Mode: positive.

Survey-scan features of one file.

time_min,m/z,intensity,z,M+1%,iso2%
17.15,198.185,1.3e4,-,-,-
17.15,309.997,1.2e4,-,-,-
17.15,117.589,1.0e4,-,-,-
17.20,817.129,5.3e4,1,34,-
17.20,897.130,3.9e4,-,-,-
17.20,249.206,2.5e4,-,-,-
17.20,233.043,1.6e4,-,-,-
17.20,957.108,1.6e4,-,-,-
17.20,1495.831,1.2e4,-,-,-
17.20,233.051,9.7e3,-,-,-
17.23,817.156,4.9e4,1,51,-
17.23,1057.342,4.2e4,1,62,-
17.23,544.014,3.3e4,-,-,-
17.23,1034.444,2.9e4,2,93,-
17.23,184.553,2.1e4,-,-,-
17.23,498.169,2.0e4,-,-,-
17.23,449.055,2.0e4,-,-,-
17.23,233.048,1.7e4,-,-,-
17.23,914.101,1.7e4,-,-,-
17.23,834.182,1.5e4,-,-,-
17.23,184.556,1.4e4,-,-,-
17.26,466.101,5.9e4,-,-,-
17.26,483.106,2.3e4,-,-,-
17.26,1074.369,1.7e4,-,-,-
17.26,948.211,1.7e4,-,-,-
17.26,233.044,1.3e4,-,-,-
17.32,266.232,3.9e4,-,-,-
17.32,224.185,1.3e4,-,-,-
17.38,378.039,3.7e4,-,-,-
17.38,610.274,1.7e4,-,-,-
17.38,189.018,1.3e4,-,-,-
17.43,470.356,1.8e4,-,-,-
17.43,1146.752,1.8e4,1,89,-
17.47,304.634,1.4e4,-,-,-
17.50,199.029,1.0e4,-,-,-
17.50,189.019,1.0e4,-,-,-
17.53,549.181,3.0e4,-,-,-
17.56,224.185,1.8e4,-,-,-
17.56,1157.455,1.5e4,-,-,-
17.60,249.206,1.4e4,-,-,-
17.60,198.185,1.3e4,-,-,-
17.60,294.264,1.1e4,-,-,-
17.63,381.035,2.3e4,-,-,-
17.63,470.356,2.0e4,-,-,-
17.68,730.255,3.1e4,-,-,-
17.68,988.471,1.6e4,2,121,-
17.68,357.118,1.5e4,-,-,-
17.68,493.116,1.3e4,-,-,-
17.68,495.114,1.3e4,-,-,-
17.68,309.997,1.2e4,-,-,-
17.74,434.202,2.4e4,-,-,-
17.74,1495.804,1.2e4,-,-,-
17.80,811.401,2.0e4,-,-,-
17.84,380.022,1.6e4,-,-,-
17.84,294.264,1.2e4,-,-,-
17.87,1146.752,2.6e4,-,-,-
17.92,531.170,5.1e4,1,21,-
17.92,549.181,2.2e4,-,-,-
17.98,380.926,2.6e4,-,-,-
17.98,249.087,1.2e4,-,-,-
18.01,382.029,1.9e4,-,-,-
18.01,224.185,1.6e4,-,-,-
18.01,1147.756,1.5e4,-,-,-
18.04,381.035,2.6e4,-,-,-
18.07,407.103,1.7e4,-,-,-
18.07,1139.651,1.2e4,-,-,-
18.07,405.447,1.1e4,-,-,-
18.15,406.163,1.5e4,-,-,-
18.18,1140.654,1.3e4,-,-,-
18.18,199.029,1.1e4,-,-,-
18.21,224.185,1.7e4,-,-,-
18.21,493.117,1.1e4,-,-,-
18.21,811.904,1.0e4,-,-,-
18.24,386.048,3.6e4,-,-,-
18.24,386.041,3.0e4,-,-,-
18.24,188.019,1.5e4,-,-,-
18.24,610.295,1.2e4,-,-,-
18.24,198.185,8.7e3,-,-,-
18.27,382.029,1.9e4,-,-,-
18.27,495.114,1.1e4,-,-,-
18.27,223.453,9.1e3,-,-,-
18.27,819.415,8.9e3,-,-,-
18.30,356.133,3.2e4,-,-,-
18.30,947.381,2.2e4,-,-,-
18.30,189.018,1.1e4,-,-,-
18.33,694.234,3.6e4,-,-,-
18.33,188.016,1.5e4,-,-,-
18.33,979.464,1.5e4,2,89,-
18.33,169.553,1.2e4,-,-,-
18.33,169.552,1.0e4,-,-,-
18.41,344.116,5.7e4,-,-,-
18.41,458.126,3.1e4,-,-,-
18.43,441.095,1.3e4,-,-,-
18.43,441.087,1.0e4,-,-,-
18.46,188.019,1.4e4,-,-,-
18.46,142.097,9.2e3,-,-,-
18.46,405.209,9.0e3,-,-,-
18.49,266.232,4.2e4,-,-,-
18.49,391.284,1.0e4,-,-,-
18.49,159.075,8.6e3,-,-,-
18.52,527.126,4.0e4,-,-,-
18.52,159.078,3.9e4,-,-,-
18.52,159.076,3.4e4,-,-,-
18.52,159.077,1.6e4,-,-,-
18.52,249.206,1.3e4,-,-,-
18.52,223.450,1.0e4,-,-,-
18.52,223.449,9.8e3,-,-,-
18.55,236.184,5.9e4,-,-,-
18.55,406.164,3.8e4,-,-,-
18.55,387.128,3.5e4,-,-,-
18.55,1139.651,1.4e4,-,-,-
18.59,700.249,2.1e4,-,-,-
18.62,400.124,3.8e4,-,-,-
18.62,249.206,1.4e4,-,-,-
18.65,381.035,2.5e4,-,-,-
18.65,382.029,1.9e4,-,-,-
18.65,496.120,1.3e4,1,38,-
18.65,1049.451,9.8e3,2,197,-
18.68,399.111,5.0e4,-,-,-
18.68,496.089,4.3e4,-,-,-
18.68,498.101,4.2e4,-,-,-
18.68,877.194,4.2e4,-,-,-
18.68,974.177,3.3e4,-,-,-
18.68,1087.352,3.0e4,1,56,-
18.68,991.203,1.5e4,-,-,-
18.68,199.558,1.3e4,-,-,-
18.68,549.041,9.9e3,-,-,-
18.71,574.024,1.1e4,-,-,-
18.74,649.197,4.4e4,-,-,-
18.74,189.015,1.2e4,-,-,-
18.74,380.038,1.0e4,-,-,-
18.77,324.207,1.1e4,-,-,-
18.77,1104.704,9.1e3,-,-,-
18.90,495.114,2.1e4,-,-,-
18.90,188.016,1.8e4,-,-,-
18.90,249.206,1.6e4,-,-,-
18.90,308.000,1.3e4,-,-,-
18.90,626.278,1.0e4,-,-,-
18.93,369.118,2.2e4,-,-,-
18.93,551.853,1.8e4,-,-,-
18.93,387.118,1.5e4,-,-,-
18.93,457.113,1.5e4,-,-,-
18.97,387.125,2.0e4,-,-,-
18.97,224.185,1.7e4,-,-,-
18.97,189.018,1.0e4,-,-,-
19.00,620.269,5.0e4,-,-,-
19.00,376.042,3.8e4,-,-,-
19.00,470.165,1.7e4,-,-,-
19.00,610.296,1.4e4,-,-,-
19.00,1495.814,1.2e4,-,-,-
19.00,1121.730,1.1e4,-,-,-
19.00,811.901,1.1e4,-,-,-
19.06,540.612,4.7e4,-,-,-
19.06,633.177,3.2e4,-,-,-
19.06,358.095,2.4e4,-,-,-
19.11,874.248,1.9e4,-,-,-
19.11,493.117,1.5e4,-,-,-
19.14,332.164,1.7e4,-,-,-
19.14,249.206,1.5e4,-,-,-
19.14,142.097,9.4e3,-,-,-
19.17,663.185,3.1e4,-,-,-
19.17,904.257,1.7e4,-,-,-
19.20,476.227,4.6e4,1,37,-
19.24,188.016,1.6e4,-,-,-
19.27,266.232,4.5e4,-,-,-
19.27,225.075,2.0e4,-,-,-
19.27,380.039,1.2e4,-,-,-
19.27,117.589,8.9e3,-,-,-
19.35,995.402,3.6e4,1,38,-
19.35,1003.475,2.0e4,2,161,-
19.35,382.029,2.0e4,-,-,-
19.35,457.092,1.9e4,-,-,-
19.35,819.414,1.0e4,-,-,-
19.38,404.151,4.3e4,-,-,-
19.38,538.191,4.3e4,-,-,-
19.38,387.128,3.3e4,-,-,-
19.38,381.035,2.6e4,-,-,-
19.38,409.110,1.1e4,-,-,-
19.40,310.162,4.7e4,1,13,-
19.40,387.199,3.0e4,-,-,-
19.40,199.029,9.5e3,-,-,-
19.43,224.185,1.4e4,-,-,-
19.43,612.289,9.3e3,-,-,-
19.46,515.223,3.1e4,-,-,-
19.46,404.227,1.7e4,-,-,-
19.46,387.191,1.3e4,-,-,-
19.46,294.263,1.0e4,-,-,-
19.46,810.955,9.7e3,-,-,-
19.53,189.017,1.0e4,-,-,-
19.61,610.210,1.3e4,-,-,-
19.64,469.353,4.8e4,-,-,-
19.64,541.281,1.9e4,-,-,-
19.67,381.035,2.6e4,-,-,-
19.71,1147.756,1.7e4,-,-,-
19.71,308.000,1.4e4,-,-,-
19.71,235.185,1.1e4,-,-,-
19.74,551.351,2.7e4,-,-,-
19.74,387.128,1.9e4,-,-,-
19.74,476.306,1.6e4,-,-,-
19.77,381.035,2.1e4,-,-,-
